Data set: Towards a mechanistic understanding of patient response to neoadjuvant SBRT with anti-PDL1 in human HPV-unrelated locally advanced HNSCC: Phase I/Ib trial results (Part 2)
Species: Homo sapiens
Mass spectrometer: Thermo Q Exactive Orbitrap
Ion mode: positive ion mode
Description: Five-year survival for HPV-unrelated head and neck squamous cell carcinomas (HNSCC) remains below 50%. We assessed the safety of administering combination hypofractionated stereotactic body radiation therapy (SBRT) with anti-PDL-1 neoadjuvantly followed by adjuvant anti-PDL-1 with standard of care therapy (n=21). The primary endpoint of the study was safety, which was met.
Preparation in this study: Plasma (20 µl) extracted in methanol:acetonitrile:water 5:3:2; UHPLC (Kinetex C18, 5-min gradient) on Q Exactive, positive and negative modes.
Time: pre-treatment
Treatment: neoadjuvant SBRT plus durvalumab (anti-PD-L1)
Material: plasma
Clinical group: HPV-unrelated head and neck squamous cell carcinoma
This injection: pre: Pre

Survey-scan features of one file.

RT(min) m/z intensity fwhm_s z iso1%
2.93 821.587 2.0e3 14 - -
2.93 802.536 2.0e3 3 - -
2.93 182.018 2.0e3 23 - -
2.93 776.580 1.9e3 9 - -
2.93 890.539 1.9e3 5 - -
2.93 756.078 1.6e3 5 - -
2.93 754.060 1.4e3 7 - -
2.93 145.030 1.3e3 5 - -
2.93 144.933 1.0e3 5 - -
2.94 80.948 7.2e4 11 - -
2.94 701.558 4.9e4 15 1 47
2.94 494.323 2.9e4 5 1 27
2.94 102.066 2.0e4 54 - -
2.94 226.012 1.7e4 36 1 10
2.94 516.305 7.2e3 7 1 31
2.94 735.572 5.4e3 8 - -
2.94 745.557 3.3e3 4 - -
2.94 731.541 3.1e3 19 - -
2.94 807.068 3.0e3 13 - -
2.94 151.123 3.0e3 3 - -
2.94 815.692 3.0e3 9 - -
2.94 785.083 2.8e3 16 - -
2.94 550.628 2.3e3 10 - -
2.94 781.052 1.9e3 4 - -
2.94 85.067 1.9e3 7 - -
2.94 698.529 1.7e3 3 - -
2.94 752.521 1.5e3 5 - -
2.95 140.082 4.8e4 2 - -
2.95 508.376 3.1e3 16 - -
2.95 584.472 2.7e3 4 - -
2.95 212.201 2.3e3 32 - -
2.95 182.154 1.9e3 17 - -
2.95 131.962 1.8e3 9 - -
2.95 164.143 1.4e3 3 - -
2.96 104.107 1.6e4 7 - -
2.96 226.180 9.0e3 4 - -
2.96 354.336 3.6e3 3 - -
2.96 87.055 3.2e3 9 - -
2.96 123.941 3.2e3 7 - -
2.96 839.512 2.7e3 16 - -
2.96 123.055 2.3e3 8 - -
2.96 118.050 2.1e3 5 - -
2.96 178.949 1.9e3 3 - -
2.96 116.071 1.3e3 5 - -
2.97 155.154 1.8e3 4 - -
2.98 254.190 2.0e3 7 - -
2.98 227.154 1.5e3 6 - -
2.98 103.075 1.3e3 7 - -
2.98 81.045 1.2e5 2 - -
2.98 140.082 7.0e4 2 - -
2.98 99.055 3.8e4 4 - -
2.98 100.063 3.3e4 4 - -
2.98 85.040 2.0e4 3 - -
2.98 163.098 1.8e4 4 - -
2.98 179.093 1.8e4 2 - -
2.98 71.060 1.7e4 4 - -
2.98 98.071 1.3e4 4 - -
2.98 778.536 7.7e3 8 - -
2.98 110.071 6.8e3 3 - -
2.98 100.039 6.1e3 4 - -
2.98 72.044 5.8e3 4 - -
2.98 68.050 5.6e3 3 - -
2.98 157.988 3.8e3 9 - -
2.98 159.077 3.6e3 3 - -
2.98 107.060 3.4e3 5 - -
2.98 165.077 2.4e3 10 - -
2.98 70.048 1.6e3 5 - -
2.99 103.955 1.4e5 3 - -
2.99 84.064 9.2e4 22 - -
2.99 84.057 1.2e4 4 - -
2.99 521.419 7.6e3 4 - -
2.99 769.557 7.5e3 14 1 61
2.99 408.368 6.8e3 5 - -
2.99 570.355 5.6e3 5 - -
2.99 452.394 4.5e3 5 - -
2.99 798.093 4.2e3 3 - -
2.99 413.323 4.1e3 3 - -
2.99 457.350 3.9e3 7 - -
2.99 834.652 3.7e3 7 - -
2.99 130.086 3.5e3 3 - -
2.99 838.629 3.4e3 11 - -
2.99 867.543 3.0e3 7 - -
2.99 746.603 2.5e3 11 - -
2.99 139.086 2.3e3 4 - -
2.99 216.923 2.2e3 6 - -
2.99 797.528 2.2e3 6 - -
2.99 221.994 1.9e3 13 - -
2.99 214.253 1.9e3 7 - -
2.99 501.376 1.9e3 4 - -
2.99 125.000 1.8e3 5 - -
2.99 355.281 1.5e3 7 - -
2.99 231.251 1.5e3 8 - -
3.01 112.519 4.1e3 6 - -
3.01 179.933 2.7e3 6 - -
3.01 199.015 2.6e3 10 - -
3.01 781.617 2.3e3 7 - -
3.01 818.603 1.7e3 8 - -
3.01 216.986 1.4e3 5 - -
3.02 496.420 4.1e3 5 - -
3.03 81.045 7.3e4 2 - -
